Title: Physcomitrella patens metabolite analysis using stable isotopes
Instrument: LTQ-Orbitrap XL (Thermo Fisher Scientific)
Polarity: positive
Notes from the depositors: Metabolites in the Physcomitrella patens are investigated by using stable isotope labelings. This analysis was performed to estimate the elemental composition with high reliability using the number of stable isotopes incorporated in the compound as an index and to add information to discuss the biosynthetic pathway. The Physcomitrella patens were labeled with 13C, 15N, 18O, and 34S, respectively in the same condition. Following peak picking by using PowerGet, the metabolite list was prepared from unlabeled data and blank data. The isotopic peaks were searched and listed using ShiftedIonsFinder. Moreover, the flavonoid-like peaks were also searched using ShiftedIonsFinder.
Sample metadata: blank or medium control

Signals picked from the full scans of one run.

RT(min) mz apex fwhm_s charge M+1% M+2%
3.14 372.101 1.7e4 74 - - -
3.14 106.534 1.7e4 51 - - -
3.14 473.244 1.2e4 19 - - -
3.14 294.937 1.1e4 19 - - -
3.14 248.957 1.1e4 25 - - -
3.14 578.718 1.0e4 17 - - -
3.14 533.246 8.7e3 8 - - -
3.14 182.962 8.0e3 29 - - -
3.14 485.262 6.1e3 25 - - -
3.14 434.293 5.4e3 10 - - -
3.14 267.236 4.8e3 15 - - -
3.17 512.273 2.7e4 21 1 25 -
3.17 562.224 2.1e4 29 - - -
3.17 519.201 1.1e4 41 - - -
3.17 102.540 1.1e4 29 - - -
3.17 160.008 1.0e4 84 - - -
3.17 255.075 9.2e3 41 - - -
3.17 135.999 8.6e3 123 - - -
3.17 503.229 7.0e3 43 - - -
3.17 186.981 6.1e3 17 - - -
3.17 470.255 5.6e3 23 - - -
3.21 158.000 2.0e4 49 - - -
3.21 265.983 1.6e4 57 - - -
3.21 211.989 1.3e4 14 - - -
3.21 158.959 1.3e4 53 - - -
3.21 493.367 8.9e3 39 - - -
3.21 233.980 8.7e3 39 - - -
3.21 250.956 8.4e3 37 - - -
3.21 250.942 7.8e3 19 - - -
3.21 445.120 7.3e3 45 - - -
3.21 320.031 7.2e3 66 - - -
3.21 199.984 5.9e3 31 - - -
3.21 434.315 5.4e3 27 - - -
3.21 305.894 5.2e3 15 - - -
3.21 231.995 5.0e3 10 - - -
3.24 226.155 2.0e4 27 - - -
3.24 157.997 1.7e4 29 - - -
3.24 112.018 1.4e4 46 - - -
3.24 578.857 1.3e4 17 - - -
3.24 578.803 1.1e4 31 - - -
